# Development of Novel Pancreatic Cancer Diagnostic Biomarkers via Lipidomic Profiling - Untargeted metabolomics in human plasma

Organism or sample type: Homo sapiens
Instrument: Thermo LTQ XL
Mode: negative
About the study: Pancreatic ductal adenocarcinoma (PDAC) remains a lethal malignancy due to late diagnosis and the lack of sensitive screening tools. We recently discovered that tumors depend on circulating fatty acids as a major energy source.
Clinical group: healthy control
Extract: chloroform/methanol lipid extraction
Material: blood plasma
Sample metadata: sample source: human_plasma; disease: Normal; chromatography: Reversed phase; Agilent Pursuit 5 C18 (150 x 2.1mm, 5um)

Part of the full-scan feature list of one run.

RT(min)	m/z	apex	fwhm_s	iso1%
1.21	230.899	2.7e5	8	-
1.21	129.055	2.5e5	3	-
1.25	170.944	4.3e5	11	-
1.27	112.985	2.4e6	9	-
1.27	180.972	5.1e5	7	-
1.27	238.931	4.8e5	8	-
1.27	248.959	3.7e5	3	-
1.27	157.011	3.5e5	8	-
1.32	146.983	3.5e5	6	-
1.33	269.087	6.5e5	4	-
1.33	89.024	6.1e5	11	-
1.34	167.020	2.7e5	6	-
1.35	208.844	1.7e5	16	-
1.36	150.886	3.7e5	27	-
1.36	268.800	2.6e5	21	-
1.36	210.841	2.2e5	23	-
1.36	266.803	1.6e5	11	-
1.36	270.797	1.6e5	5	-
1.39	152.883	3.6e5	27	-
1.41	129.055	5.3e5	5	-
1.41	367.157	4.1e5	3	-
1.65	91.004	1.9e6	2	-
1.73	197.807	1.1e6	39	-
1.73	195.810	8.5e5	39	-
1.73	199.804	5.0e5	39	-
1.73	343.993	1.6e5	13	-
1.74	410.220	2.6e6	15	-
1.74	91.004	1.6e6	4	-
1.74	160.842	1.1e6	44	-
1.74	162.839	1.1e6	44	-
1.74	164.836	3.4e5	37	-
1.74	413.220	1.9e5	11	-
1.81	374.243	2.7e5	10	-
1.82	420.249	2.2e6	10	23
1.82	412.217	7.9e5	15	-
1.82	411.223	5.8e5	15	-
1.95	343.993	1.4e5	45	-
1.95	210.842	1.3e5	21	-
1.95	268.800	1.3e5	16	-
1.95	129.056	1.0e5	3	-
2.06	271.834	1.3e5	20	-
2.12	293.175	4.3e5	8	-
2.12	191.107	2.1e5	7	-
2.12	329.151	1.7e5	6	-
2.12	269.837	1.1e5	20	-
2.23	219.845	1.0e5	18	-
2.28	390.238	1.6e5	7	-
2.28	426.215	9.8e4	4	-
2.37	91.004	9.8e5	5	-
2.37	255.821	1.8e5	29	-
2.37	257.818	1.7e5	30	-
2.37	164.907	1.4e5	7	-
2.43	160.915	1.0e5	27	-
2.50	164.927	1.2e5	29	-
2.50	129.055	6.5e4	14	-
2.55	91.004	6.9e5	5	-
2.55	104.954	1.8e5	65	-
2.55	170.944	1.5e5	56	-
2.55	267.122	1.0e5	4	-
2.70	265.147	2.1e5	8	-
2.74	212.978	5.3e5	68	-
2.74	168.989	2.4e5	112	-
2.74	238.931	1.6e5	50	-
2.74	174.955	1.5e5	55	-
2.74	162.982	1.2e5	29	-
2.74	233.154	1.0e5	6	-
2.74	297.152	9.4e4	10	-
2.74	228.902	9.1e4	45	-
2.74	154.974	7.4e4	36	-
2.86	296.889	5.8e4	7	-
2.94	242.942	6.2e4	30	-
2.95	112.985	1.1e6	86	-
2.95	91.004	3.8e5	4	-
2.95	316.946	6.0e4	16	-
2.96	306.918	7.2e4	23	-
3.02	311.167	3.1e5	11	-
3.17	391.295	4.4e6	6	25
3.17	427.271	1.1e6	6	24
3.17	459.282	3.0e5	6	-
3.17	449.253	2.2e5	6	-
3.27	325.183	3.5e5	10	17
3.27	104.954	1.1e5	25	-
3.27	89.024	6.1e4	9	-
3.28	293.178	1.8e5	5	-
3.29	250.144	7.4e5	5	16
3.33	376.224	6.0e4	4	-
3.33	242.942	5.3e4	17	-
3.41	323.170	4.2e5	4	-
3.41	313.141	3.3e5	4	-
3.41	248.959	2.9e5	33	-
3.41	315.138	1.3e5	4	-
3.41	170.944	1.1e5	20	-
3.41	306.918	9.1e4	21	-
3.41	277.165	8.3e4	4	-
3.46	339.198	3.2e5	9	19
3.57	180.972	3.3e5	34	-
3.57	316.946	1.3e5	32	-
3.57	485.280	6.6e4	14	-
3.57	154.974	5.9e4	28	-
3.58	502.268	9.5e4	6	-
3.58	89.024	5.1e4	39	-
3.60	512.297	5.4e5	6	23
3.61	586.312	7.1e4	5	-
3.64	562.312	6.5e4	5	-
3.66	319.226	5.5e4	3	-
3.74	473.281	3.2e5	5	29
3.75	538.312	2.2e5	6	27
3.75	378.240	1.2e5	5	-
3.79	632.315	3.2e4	3	-
3.84	349.240	1.1e5	5	-
3.84	612.328	1.1e5	4	-
3.85	526.312	7.9e4	5	-
3.86	588.327	3.6e5	5	31
3.86	524.275	1.6e5	5	-
3.88	91.004	2.6e5	7	-
3.88	500.275	2.0e5	6	31
3.91	564.328	2.0e6	5	30
3.91	554.300	1.2e5	7	-
3.92	476.276	4.6e5	5	23
3.92	632.315	5.8e4	5	-
3.97	346.176	4.4e4	2	-
4.00	379.233	1.1e5	4	-
4.00	608.315	8.3e4	8	-
4.02	180.972	7.7e4	7	-
4.02	248.959	6.9e4	6	-
4.02	102.957	4.2e4	6	-
4.03	157.011	2.7e4	3	-
4.06	590.344	7.7e4	4	-
4.07	566.344	9.2e4	4	-
4.08	530.299	1.9e5	9	26
4.08	271.227	6.4e4	4	-
4.08	250.144	4.7e4	5	-
4.08	115.246	3.3e4	3	-
4.10	540.328	4.1e6	7	28
4.10	480.307	5.7e4	6	-
4.11	102.975	4.3e4	3	-
4.11	128.975	3.4e4	4	-
4.11	154.974	7.7e4	8	-
4.13	452.276	2.6e5	5	25
4.17	339.231	1.4e5	4	-
4.19	297.242	8.3e4	4	-
4.19	218.971	3.4e4	5	-
4.20	566.343	1.3e6	5	29
4.20	478.292	1.9e5	5	22
4.20	556.315	9.0e4	5	-
4.23	634.330	5.6e4	6	-
4.24	301.216	5.7e4	3	-
4.25	313.237	4.9e4	4	-
4.26	271.227	5.4e5	4	17
4.26	339.214	7.7e4	3	-
4.28	277.216	5.3e4	3	-
4.29	238.930	3.8e4	9	-
4.31	524.333	1.7e5	5	-
4.31	436.281	1.3e5	4	-
4.32	465.339	9.5e4	7	-
4.32	495.313	6.8e4	4	-
4.33	157.011	3.3e4	5	-
4.36	554.344	1.5e5	6	25
4.36	297.242	4.1e4	3	-
4.37	360.266	3.2e4	3	-
4.38	102.957	7.6e4	17	-
4.38	316.946	6.4e4	10	-
4.39	248.959	1.5e5	17	-
4.39	462.296	4.3e4	3	-
4.41	526.349	1.3e5	5	-
4.42	479.354	1.1e5	7	-
4.42	735.578	7.0e4	7	-
4.43	327.232	3.4e5	4	22
4.43	745.607	7.5e4	7	-
4.43	509.328	6.3e4	4	-
4.43	395.219	5.2e4	2	-
4.46	480.308	5.0e4	2	-
4.47	552.364	4.8e4	2	-
4.51	659.547	7.8e4	7	-
4.51	465.302	2.2e6	5	30
4.51	303.232	2.9e5	5	-
4.51	180.972	1.5e5	17	-
4.52	112.985	7.3e5	20	-
4.52	349.261	1.4e5	2	-
4.53	493.370	1.4e5	3	-
4.53	669.576	7.3e4	8	-
4.54	445.330	2.0e5	4	-
4.54	439.377	1.5e5	3	-
4.54	396.216	1.1e5	3	-
4.55	279.232	7.0e5	4	18
4.55	299.258	1.7e5	3	-
4.55	389.207	1.3e5	3	-
4.56	363.208	2.3e5	3	-
4.57	480.307	5.7e5	4	25
4.57	453.205	6.1e4	2	-
4.58	568.359	9.4e5	7	29
4.60	558.331	6.9e4	7	-
4.64	636.346	4.7e4	5	-
4.66	479.317	8.7e4	7	-
4.66	162.982	3.7e4	9	-
4.69	507.385	3.5e4	5	-
4.73	102.957	5.9e4	7	-
4.75	299.258	2.1e5	6	-
4.78	464.312	1.7e5	5	-
4.78	297.242	1.2e5	5	-
